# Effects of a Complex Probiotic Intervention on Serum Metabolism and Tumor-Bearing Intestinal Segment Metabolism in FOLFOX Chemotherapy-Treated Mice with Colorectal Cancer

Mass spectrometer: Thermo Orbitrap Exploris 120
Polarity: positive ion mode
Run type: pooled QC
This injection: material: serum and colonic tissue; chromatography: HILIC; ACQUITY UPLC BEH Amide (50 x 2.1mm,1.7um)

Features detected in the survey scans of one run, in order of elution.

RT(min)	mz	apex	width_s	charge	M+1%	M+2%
0.39	235.108	2.3e5	3	-	-	-
0.39	556.442	2.2e5	4	-	-	-
0.40	364.285	3.2e6	3	-	-	-
0.40	117.102	2.5e6	2	-	-	-
0.40	345.243	2.4e6	3	-	-	-
0.40	321.243	2.3e6	3	-	-	-
0.40	255.065	2.0e6	2	-	-	-
0.40	189.149	1.9e6	3	-	-	-
0.40	165.091	1.7e6	3	-	-	-
0.40	88.076	1.6e6	12	-	-	-
0.40	146.060	1.4e6	4	-	-	-
0.40	157.076	1.3e6	4	-	-	-
0.40	219.076	1.3e6	4	-	-	-
0.40	114.091	1.1e6	11	-	-	-
0.40	245.136	9.3e5	3	-	-	-
0.40	179.128	8.7e5	3	-	-	-
0.40	159.092	8.2e5	5	-	-	-
0.40	342.248	7.3e5	3	-	-	-
0.40	270.191	6.3e5	4	-	-	-
0.40	189.066	3.3e5	10	-	-	-
0.40	658.511	3.2e5	3	-	-	-
0.40	187.087	3.0e5	3	-	-	-
0.40	600.468	1.9e5	3	-	-	-
0.41	267.180	2.9e6	2	-	-	-
0.41	317.211	2.4e6	4	1	20	-
0.41	83.060	2.1e6	3	-	-	-
0.41	315.161	2.0e6	3	-	-	-
0.41	740.523	1.9e6	3	-	-	-
0.41	172.063	1.8e6	3	-	-	-
0.41	295.227	1.5e6	3	-	-	-
0.41	277.216	1.5e6	3	-	-	-
0.41	125.071	1.4e6	5	-	-	-
0.41	220.108	1.3e6	4	-	-	-
0.41	172.087	1.3e6	10	-	-	-
0.41	86.096	8.6e5	5	-	-	-
0.41	299.201	7.6e5	3	-	-	-
0.41	430.377	4.8e5	12	-	-	-
0.41	132.044	4.7e5	3	-	-	-
0.42	221.092	3.1e6	3	-	-	-
0.42	174.149	2.7e6	3	-	-	-
0.42	359.151	1.5e6	3	-	-	-
0.42	231.120	1.1e6	3	-	-	-
0.42	279.232	1.1e6	3	-	-	-
0.42	165.112	7.5e5	2	-	-	-
0.42	332.316	7.3e5	3	-	-	-
0.42	185.071	6.0e5	5	-	-	-
0.42	329.140	5.7e5	5	-	-	-
0.42	97.076	3.2e5	13	-	-	-
0.42	176.071	2.7e5	5	-	-	-
0.42	380.280	2.5e5	3	-	-	-
0.43	354.264	3.2e6	2	-	-	-
0.43	359.219	2.0e6	3	-	-	-
0.43	325.145	1.2e6	3	-	-	-
0.43	213.102	9.9e5	3	-	-	-
0.43	253.165	9.5e5	3	-	-	-
0.43	207.076	9.0e5	5	-	-	-
0.43	382.295	8.6e5	3	-	-	-
0.43	237.148	8.1e5	4	-	-	-
0.43	122.081	7.2e5	13	-	-	-
0.43	233.092	6.3e5	9	-	-	-
0.43	205.097	4.3e5	5	-	-	-
0.43	87.055	2.5e5	9	-	-	-
0.43	84.044	2.0e5	9	-	-	-
0.44	78.175	2.9e6	3	-	-	-
0.44	102.128	2.9e6	15	1	9	-
0.44	281.175	2.9e6	2	-	-	-
0.44	860.587	2.1e6	2	-	-	-
0.44	858.572	1.9e6	2	1	58	-
0.44	402.249	1.4e6	2	-	-	-
0.44	862.600	8.7e5	3	-	-	-
0.44	755.615	6.9e5	6	-	-	-
0.44	145.076	4.8e5	5	-	-	-
0.44	130.159	3.1e5	11	-	-	-
0.45	240.181	3.3e6	3	-	-	-
0.45	689.559	2.7e6	7	1	38	-
0.45	722.555	2.6e6	2	-	-	-
0.45	89.060	2.2e6	3	-	-	-
0.45	990.703	1.4e6	3	-	-	-
0.45	133.086	1.3e6	3	-	-	-
0.45	233.079	1.2e6	3	-	-	-
0.45	78.287	1.2e6	8	-	-	-
0.45	212.149	1.1e6	3	-	-	-
0.45	717.592	9.3e5	8	-	-	-
0.45	170.071	8.9e5	7	-	-	-
0.45	745.628	6.0e5	3	-	-	-
0.45	177.112	4.4e5	3	-	-	-
0.45	134.081	3.9e5	3	-	-	-
0.45	89.738	2.7e5	5	-	-	-
0.45	77.951	2.2e5	3	-	-	-
0.47	785.654	3.1e6	8	1	60	28
0.47	261.131	2.6e6	3	-	-	-
0.47	284.207	2.2e6	3	-	-	-
0.47	799.670	1.6e6	8	-	-	-
0.47	173.078	1.5e6	5	-	-	-
0.47	725.559	1.2e6	7	-	-	-
0.47	277.105	1.2e6	3	-	-	-
0.47	730.596	1.2e6	8	-	-	-
0.47	168.123	8.8e5	3	-	-	-
0.47	431.315	7.7e5	3	-	-	-
0.47	90.410	6.4e5	7	-	-	-
0.47	118.086	5.8e5	4	-	-	-
0.47	193.122	5.6e5	4	-	-	-
0.47	675.544	5.3e5	7	1	52	-
0.47	581.239	4.7e5	3	-	-	-
0.47	90.186	3.8e5	6	-	-	-
0.47	784.636	3.6e5	4	-	-	-
0.47	81.290	3.1e5	6	-	-	-
0.47	448.342	2.8e5	7	-	-	-
0.47	836.669	2.8e5	5	-	-	-
0.48	299.149	3.1e6	3	-	-	-
0.48	321.131	2.9e6	3	-	-	-
0.48	344.207	2.2e6	3	-	-	-
0.48	87.512	1.7e6	5	-	-	-
0.48	337.105	1.6e6	3	-	-	-
0.48	165.076	1.6e6	3	-	-	-
0.48	306.264	1.5e6	3	-	-	-
0.48	757.623	1.3e6	8	-	-	-
0.48	305.157	1.1e6	3	-	-	-
0.48	426.358	9.2e5	8	-	-	-
0.48	135.080	9.0e5	3	-	-	-
0.48	337.235	8.3e5	3	-	-	-
0.48	810.645	6.9e5	5	-	-	-
0.48	110.071	5.3e5	7	-	-	-
0.48	331.155	4.8e5	5	-	-	-
0.48	801.683	4.2e5	7	-	-	-
0.48	297.242	4.2e5	3	-	-	-
0.48	375.214	3.8e5	3	-	-	-
0.48	756.597	3.6e5	5	-	-	-
0.49	702.563	1.5e6	9	-	-	-
0.49	398.290	1.4e6	3	-	-	-
0.49	280.263	1.1e6	3	-	-	-
0.49	298.274	1.1e6	3	-	-	-
0.49	370.259	6.0e5	3	-	-	-
0.49	451.165	2.8e5	4	-	-	-
0.49	575.467	2.3e5	4	-	-	-
0.49	199.181	1.9e5	3	-	-	-
0.50	729.591	2.8e6	9	-	-	-
0.50	494.405	2.0e6	3	-	-	-
0.50	90.067	1.7e6	5	-	-	-
0.50	335.222	9.2e5	8	-	-	-
0.50	245.059	7.1e5	5	-	-	-
0.50	759.642	6.7e5	8	-	-	-
0.50	185.128	6.2e5	4	-	-	-
0.50	365.157	6.2e5	4	-	-	-
0.50	758.480	5.5e5	5	1	48	-
0.50	349.183	5.1e5	3	-	-	-
0.50	372.259	5.0e5	5	-	-	-
0.50	140.118	4.0e5	7	-	-	-
0.50	760.512	3.6e5	4	-	-	-
0.50	135.044	3.3e5	7	-	-	-
0.50	90.521	3.0e5	7	-	-	-
0.50	102.091	2.6e5	12	-	-	-
0.50	78.399	2.6e5	5	-	-	-
0.50	163.123	2.5e5	3	-	-	-
0.51	371.227	2.2e6	3	-	-	-
0.51	89.619	1.6e6	5	-	-	-
0.51	718.582	1.5e6	3	-	-	-
0.51	92.733	1.1e6	5	-	-	-
0.51	538.431	1.1e6	3	-	-	-
0.51	409.184	8.2e5	3	-	-	-
0.51	130.086	7.9e5	5	-	-	-
0.51	365.232	7.8e5	3	-	-	-
0.51	171.149	7.8e5	16	-	-	-
0.51	793.556	6.3e5	7	1	68	-
0.51	393.209	5.7e5	4	-	-	-
0.51	416.285	5.5e5	3	-	-	-
0.51	122.071	4.5e5	10	-	-	-
0.51	787.530	4.3e5	5	-	-	-
0.51	348.311	3.5e5	3	-	-	-
0.51	559.472	3.5e5	3	-	-	-
0.51	577.483	3.2e5	4	-	-	-
0.51	158.012	2.6e5	3	-	-	-
0.52	344.189	2.5e6	3	-	-	-
0.52	126.066	2.1e6	3	-	-	-
0.52	716.566	1.9e6	3	-	-	-
0.52	790.537	8.4e5	6	-	-	-
0.52	188.967	7.8e5	3	-	-	-
0.52	177.066	6.5e5	3	-	-	-
0.52	415.254	5.9e5	3	-	-	-
0.52	720.589	4.8e5	5	-	-	-
0.52	81.045	4.8e5	10	-	-	-
0.52	181.028	3.0e5	7	-	-	-
0.52	800.548	2.4e5	5	-	-	-
0.53	902.699	2.8e6	3	1	49	-
0.53	87.512	2.5e6	6	-	-	-
0.53	84.510	2.3e6	10	-	-	-
0.53	900.684	2.0e6	3	1	53	-
0.53	86.060	1.3e6	5	-	-	-
0.53	453.209	8.5e5	4	-	-	-
0.53	140.002	5.9e5	8	-	-	-
0.53	112.059	3.6e5	7	-	-	-
0.53	764.523	3.3e5	3	-	-	-
0.53	691.567	2.3e5	6	-	-	-
0.54	844.621	2.9e6	3	-	-	-
0.54	894.693	2.0e6	2	1	63	-
0.54	90.957	2.0e6	3	-	-	-
0.54	840.587	9.0e5	2	-	-	-
0.54	842.606	8.9e5	2	-	-	-
0.54	781.630	8.0e5	2	-	-	-
0.55	866.661	2.6e6	4	1	65	-
0.55	85.175	2.0e6	3	-	-	-
0.55	88.290	1.8e6	3	-	-	-
0.55	870.540	1.3e6	3	-	-	-
0.55	497.236	1.3e6	3	-	-	-
0.55	87.842	9.8e5	3	-	-	-
0.56	850.622	1.5e6	3	-	-	-
0.56	764.559	1.2e6	3	-	-	-
0.56	202.652	9.5e5	3	-	-	-
0.56	86.285	7.7e5	3	-	-	-
0.58	564.358	2.4e6	5	-	-	-
0.58	88.510	1.5e6	3	-	-	-
0.58	802.669	1.3e6	5	-	-	-
0.58	843.666	1.0e6	3	-	-	-
0.58	201.644	9.9e5	3	-	-	-
0.59	792.552	3.4e6	4	1	60	-
0.59	755.577	3.0e6	4	-	-	-
0.59	783.648	2.5e6	3	-	-	-
0.59	90.403	1.9e6	3	-	-	-
0.59	774.636	1.8e6	3	1	55	-
0.59	302.305	1.7e6	5	-	-	-
0.59	88.958	1.3e6	3	-	-	-
0.59	801.657	1.2e6	5	-	-	-
0.60	87.623	3.2e6	4	-	-	-
0.60	822.539	3.1e6	4	-	-	-
0.60	794.567	2.8e6	4	-	-	-
0.60	87.736	2.6e6	4	-	-	-
0.60	86.728	1.4e6	3	-	-	-
0.60	608.386	1.2e6	9	-	-	-
0.60	196.652	1.1e6	5	-	-	-
0.60	87.847	6.0e5	5	-	-	-
0.61	85.843	2.5e6	4	-	-	-
0.61	778.536	8.4e5	3	-	-	-
0.61	189.639	7.7e5	4	-	-	-
0.62	764.524	3.2e6	5	1	51	-
0.62	718.573	2.7e6	6	1	64	-
0.62	700.526	2.0e6	5	-	-	-
0.62	771.066	1.8e6	3	-	-	-
0.62	84.062	1.7e6	3	-	-	-
0.62	189.645	1.7e6	5	-	-	-
0.62	828.613	1.3e6	4	1	78	-
0.62	784.078	1.2e6	4	-	-	-
0.62	85.955	1.2e6	4	-	-	-
0.62	189.767	1.1e6	3	-	-	-
0.62	193.098	9.1e5	3	-	-	-
0.62	190.148	8.3e5	3	-	-	-
0.62	88.503	7.9e5	3	-	-	-
0.62	189.894	6.6e5	4	-	-	-
0.62	86.840	6.4e5	4	-	-	-
0.63	730.574	2.3e6	9	-	-	-
0.63	728.561	1.9e6	9	-	-	-
0.63	766.534	1.8e6	7	-	-	-
0.63	735.538	1.0e6	3	-	-	-
0.63	755.542	9.3e5	3	-	-	-
0.63	190.019	6.7e5	3	-	-	-
0.64	740.520	1.8e6	5	-	-	-
0.64	743.543	1.0e6	4	-	-	-
0.64	372.243	8.3e5	3	-	-	-
0.65	706.536	3.3e6	5	1	54	-
0.65	777.613	5.1e5	3	-	-	-
0.66	398.761	1.3e6	3	-	-	-
0.66	838.634	9.7e5	5	-	-	-
0.66	822.555	5.9e5	6	-	-	-
0.66	800.655	4.2e5	7	-	-	-
0.66	168.065	3.3e5	11	-	-	-
0.66	84.734	3.2e5	10	-	-	-
0.67	716.523	3.3e6	5	1	48	-
0.67	750.602	2.7e6	5	1	56	-
0.67	718.537	2.0e6	5	1	36	-
0.67	150.058	1.9e6	5	1	12	-
0.67	702.539	1.3e6	8	-	-	-
0.67	742.537	1.3e6	5	-	-	-
0.67	266.186	1.2e6	5	-	-	-
0.67	780.590	1.1e6	11	1	48	-
0.67	270.315	7.7e5	3	-	-	-
0.67	701.561	6.9e5	5	-	-	-
0.67	344.228	5.3e5	19	-	-	-
0.67	826.596	5.0e5	5	-	-	-
0.67	309.109	4.3e5	7	-	-	-
0.67	775.566	4.2e5	14	-	-	-
0.67	310.222	2.9e5	3	-	-	-
0.67	109.532	2.3e5	3	-	-	-
0.68	212.118	1.6e6	4	1	17	-
0.68	772.526	1.1e6	6	-	-	-
0.68	731.611	1.0e6	11	-	-	-
0.68	777.562	6.5e5	6	-	-	-
0.68	99.092	6.1e5	21	-	-	-
0.68	529.529	5.8e5	3	-	-	-
0.68	689.558	5.7e5	6	-	-	-
0.68	226.159	4.9e5	74	-	-	-
0.68	573.555	4.5e5	3	-	-	-
0.68	429.373	3.6e5	25	-	-	-
0.68	868.640	3.5e5	6	-	-	-
0.68	159.008	2.8e5	4	-	-	-
0.68	342.336	2.3e5	5	-	-	-
0.68	338.342	2.1e5	12	-	-	-
0.68	609.386	1.8e5	3	-	-	-
0.68	288.253	1.7e5	17	-	-	-
0.70	86.060	2.5e6	23	-	-	-
0.70	274.274	1.8e6	5	1	19	-
0.70	836.547	1.1e6	3	1	39	-
0.70	75.100	6.9e5	41	-	-	-
0.70	838.558	5.9e5	4	-	-	-
0.70	99.055	5.8e5	20	-	-	-
0.70	258.279	5.2e5	5	-	-	-
0.70	866.623	4.3e5	7	1	71	-
0.71	802.590	1.2e6	9	1	50	-
0.71	826.564	6.2e5	21	-	-	-
0.71	172.087	5.7e5	26	-	-	-
0.71	848.558	5.3e5	9	-	-	-
0.71	242.284	5.1e5	4	-	-	-
0.71	279.083	5.0e5	5	-	-	-
0.71	149.023	5.0e5	74	-	-	-
0.71	864.574	4.2e5	4	-	-	-
0.71	244.263	4.0e5	5	-	-	-
0.71	252.126	3.5e5	7	-	-	-
0.71	174.074	2.9e5	17	-	-	-
0.71	101.071	2.3e5	31	-	-	-
0.71	805.591	2.2e5	8	-	-	-
0.71	856.582	2.2e5	7	-	-	-
0.71	219.076	2.0e5	27	-	-	-
0.71	702.215	1.7e5	17	-	-	-
0.72	795.570	6.1e5	10	-	-	-
0.72	113.071	5.1e5	5	-	-	-
0.72	318.300	3.6e5	9	-	-	-
0.72	538.034	2.8e5	7	-	-	-
0.72	135.044	2.5e5	28	-	-	-
0.72	205.118	2.3e5	3	-	-	-
0.72	208.133	2.2e5	5	-	-	-
0.72	92.037	2.1e5	45	-	-	-
0.72	411.322	2.1e5	14	-	-	-
0.72	554.176	2.1e5	11	-	-	-
0.72	90.410	1.6e5	17	-	-	-
0.72	783.069	1.3e5	5	-	-	-
0.73	125.071	1.0e6	29	-	-	-
0.73	175.087	9.9e5	32	-	-	-
0.73	171.149	7.1e5	42	-	-	-
0.73	804.602	5.7e5	11	-	-	-
0.73	842.624	4.6e5	6	1	55	-
0.73	401.262	3.1e5	8	-	-	-
0.73	252.159	2.8e5	12	-	-	-
0.73	200.237	2.3e5	3	-	-	-
0.73	191.023	2.2e5	4	-	-	-
0.73	242.113	2.1e5	5	-	-	-
0.73	157.076	2.1e5	23	-	-	-
0.73	823.546	2.0e5	10	-	-	-
0.73	371.101	1.8e5	15	-	-	-
0.74	108.056	3.2e6	23	1	7	-
0.74	173.071	2.5e6	25	-	-	-
0.74	226.180	2.1e6	4	1	16	-
0.74	244.191	2.1e6	4	1	16	-
0.74	158.060	8.0e5	27	-	-	-
0.74	266.173	5.6e5	3	-	-	-
0.74	81.045	4.9e5	16	-	-	-
0.74	500.304	4.9e5	13	1	49	-
0.74	177.066	4.6e5	23	-	-	-
0.74	198.185	4.5e5	4	-	-	-
0.74	180.175	4.0e5	4	-	-	-
0.74	511.303	3.5e5	17	-	-	-
0.74	137.071	2.8e5	18	-	-	-
0.74	219.095	2.8e5	23	-	-	-
0.74	818.594	2.4e5	7	-	-	-
0.74	712.454	2.3e5	7	-	-	-
0.74	106.040	2.1e5	25	-	-	-
0.74	628.500	1.9e5	39	-	-	-
0.74	283.175	1.5e5	27	-	-	-
0.74	100.112	1.5e5	28	-	-	-
0.74	536.166	1.4e5	27	-	-	-
0.74	144.102	1.4e5	17	-	-	-
0.74	167.074	1.3e5	3	-	-	-
0.75	169.076	3.0e6	33	-	-	-
0.75	86.096	1.7e6	4	-	-	-
0.75	171.092	7.3e5	20	-	-	-
0.75	167.093	7.1e5	6	-	-	-
0.75	300.290	6.4e5	5	-	-	-
0.75	130.086	5.7e5	13	-	-	-
0.75	90.091	5.5e5	42	-	-	-
0.75	246.134	5.2e5	7	-	-	-
0.75	122.071	4.8e5	27	-	-	-
0.75	110.071	4.4e5	23	-	-	-
0.75	154.053	3.9e5	4	-	-	-
0.75	140.082	3.8e5	7	-	-	-
0.75	149.071	3.6e5	23	-	-	-
0.75	568.340	2.7e5	18	-	-	-
0.75	104.071	2.4e5	33	-	-	-
0.75	137.107	2.0e5	26	-	-	-
0.75	137.046	1.6e5	5	-	-	-
0.76	83.060	6.7e5	41	-	-	-
0.76	509.288	4.5e5	18	-	-	-
0.76	167.082	4.1e5	24	-	-	-
0.76	286.101	3.3e5	11	-	-	-
0.76	306.124	2.9e5	29	-	-	-
0.76	246.097	2.3e5	5	-	-	-
0.76	251.077	2.2e5	5	-	-	-
0.76	628.195	2.1e5	20	-	-	-
0.76	482.405	2.0e5	39	-	-	-
0.76	199.180	2.0e5	39	-	-	-
0.76	228.196	1.8e5	31	-	-	-
0.76	143.034	1.7e5	13	-	-	-
0.76	475.282	1.7e5	13	-	-	-
0.76	714.468	1.7e5	6	-	-	-
